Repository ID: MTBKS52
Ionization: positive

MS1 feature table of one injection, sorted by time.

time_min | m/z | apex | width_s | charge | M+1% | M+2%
0.94 | 432.146 | 6.3e1 | 4 | - | - | -
0.94 | 1032.220 | 6.3e1 | 2 | - | - | -
0.94 | 850.693 | 3.6e1 | 2 | - | - | -
0.94 | 338.078 | 3.3e1 | 3 | - | - | -
0.94 | 1021.732 | 3.2e1 | 2 | - | - | -
0.95 | 448.141 | 7.7e1 | 3 | - | - | -
0.95 | 1408.290 | 7.6e1 | 3 | - | - | -
0.95 | 525.625 | 4.7e1 | 4 | - | - | -
0.95 | 1579.839 | 3.8e1 | 3 | - | - | -
0.95 | 664.657 | 3.4e1 | 2 | - | - | -
0.95 | 697.166 | 3.3e1 | 4 | - | - | -
0.95 | 884.185 | 3.1e1 | 3 | - | - | -
0.95 | 133.061 | 3.0e1 | 8 | - | - | -
0.96 | 541.100 | 5.5e1 | 3 | - | - | -
0.96 | 558.050 | 4.6e1 | 5 | - | - | -
0.96 | 713.139 | 3.4e1 | 3 | - | - | -
0.96 | 1139.151 | 7.1e1 | 6 | - | - | -
0.96 | 1545.207 | 3.4e1 | 5 | - | - | -
0.97 | 1139.127 | 6.8e1 | 5 | - | - | -
0.97 | 1141.140 | 4.4e1 | 5 | - | - | -
0.97 | 492.152 | 2.9e1 | 3 | - | - | -
0.97 | 774.070 | 2.6e1 | 7 | - | - | -
0.98 | 776.049 | 7.5e1 | 5 | - | - | -
0.98 | 1201.139 | 5.6e1 | 6 | 1 | 56 | -
0.98 | 800.043 | 2.1e1 | 6 | - | - | -
0.98 | 174.887 | 1.8e1 | 3 | - | - | -
0.99 | 585.063 | 7.3e1 | 5 | - | - | -
0.99 | 499.080 | 3.9e1 | 5 | - | - | -
0.99 | 518.964 | 3.1e1 | 7 | - | - | -
1.00 | 169.011 | 4.4e1 | 3 | - | - | -
1.00 | 432.990 | 2.7e1 | 7 | - | - | -
1.01 | 874.017 | 3.1e1 | 3 | - | - | -
1.01 | 1203.141 | 2.2e1 | 5 | - | - | -
1.02 | 454.989 | 5.2e1 | 6 | - | - | -
1.02 | 133.064 | 3.1e1 | 6 | - | - | -
1.02 | 143.037 | 1.9e1 | 5 | - | - | -
1.02 | 396.015 | 6.9e1 | 10 | 1 | 36 | -
1.02 | 911.964 | 1.3e1 | 4 | - | - | -
1.03 | 576.062 | 5.3e1 | 9 | 1 | 33 | -
1.03 | 775.066 | 3.8e1 | 6 | - | - | -
1.03 | 531.035 | 2.7e1 | 8 | - | - | -
1.03 | 839.057 | 1.9e1 | 6 | - | - | -
1.03 | 781.068 | 1.8e1 | 4 | - | - | -
1.03 | 741.103 | 1.4e1 | 5 | - | - | -
1.03 | 105.114 | 1.3e1 | 9 | - | - | -
1.04 | 448.140 | 3.4e1 | 5 | - | - | -
1.04 | 149.065 | 2.1e1 | 7 | - | - | -
1.04 | 673.139 | 1.6e1 | 3 | - | - | -
1.05 | 169.005 | 1.7e1 | 5 | - | - | -
1.06 | 836.052 | 4.3e1 | 4 | - | - | -
1.06 | 348.061 | 3.3e1 | 5 | - | - | -
1.07 | 494.987 | 3.8e1 | 12 | - | - | -
1.07 | 487.011 | 2.1e1 | 4 | - | - | -
1.07 | 115.047 | 1.6e1 | 4 | - | - | -
1.07 | 105.118 | 1.5e1 | 8 | - | - | -
1.07 | 335.049 | 2.3e1 | 7 | - | - | -
1.08 | 104.073 | 1.4e1 | 4 | - | - | -
1.09 | 476.138 | 5.1e1 | 6 | - | - | -
1.09 | 264.014 | 2.3e1 | 5 | - | - | -
1.11 | 323.994 | 1.9e1 | 4 | - | - | -
1.12 | 277.961 | 4.4e1 | 5 | - | - | -
1.12 | 116.073 | 1.3e1 | 12 | - | - | -
1.14 | 365.088 | 6.0e1 | 11 | - | - | -
1.15 | 348.049 | 2.1e1 | 4 | - | - | -
1.15 | 120.070 | 1.9e1 | 6 | - | - | -
1.15 | 553.016 | 1.3e1 | 4 | - | - | -
1.16 | 157.016 | 2.5e1 | 7 | - | - | -
1.17 | 544.099 | 2.9e1 | 6 | - | - | -
1.18 | 516.961 | 2.5e1 | 5 | - | - | -
1.20 | 147.077 | 5.6e1 | 11 | - | - | -
1.20 | 145.051 | 2.8e1 | 6 | - | - | -
1.22 | 314.064 | 1.4e1 | 4 | - | - | -
1.23 | 494.981 | 3.1e1 | 7 | - | - | -
1.23 | 102.059 | 1.5e1 | 7 | - | - | -
1.25 | 396.015 | 7.1e1 | 12 | - | - | -
1.25 | 102.064 | 1.5e1 | 5 | - | - | -
1.26 | 275.984 | 6.4e1 | 21 | - | - | -
1.26 | 490.141 | 3.5e1 | 4 | - | - | -
1.26 | 128.957 | 2.0e1 | 3 | - | - | -
1.27 | 384.066 | 1.7e1 | 3 | - | - | -
1.28 | 397.023 | 3.1e1 | 7 | - | - | -
1.28 | 115.041 | 1.9e1 | 4 | - | - | -
1.29 | 383.055 | 6.3e1 | 4 | - | - | -
1.31 | 101.027 | 1.7e1 | 4 | - | - | -
1.32 | 382.061 | 5.9e1 | 3 | - | - | -
1.32 | 460.182 | 5.3e1 | 5 | - | - | -
1.32 | 112.055 | 3.9e1 | 4 | - | - | -
1.32 | 743.067 | 1.5e1 | 3 | - | - | -
1.33 | 136.065 | 7.7e1 | 3 | - | - | -
1.33 | 146.095 | 7.5e1 | 4 | - | - | -
1.33 | 337.063 | 1.3e1 | 5 | - | - | -
1.34 | 124.041 | 5.2e1 | 2 | - | - | -
1.34 | 451.035 | 2.0e1 | 3 | - | - | -
1.34 | 589.027 | 2.8e1 | 3 | - | - | -
1.35 | 166.992 | 1.8e1 | 3 | - | - | -
1.36 | 383.059 | 3.9e1 | 4 | - | - | -
1.37 | 129.023 | 4.6e1 | 7 | - | - | -
1.37 | 588.024 | 1.8e1 | 5 | - | - | -
1.38 | 102.060 | 1.4e1 | 6 | - | - | -
1.39 | 130.973 | 1.5e1 | 5 | - | - | -
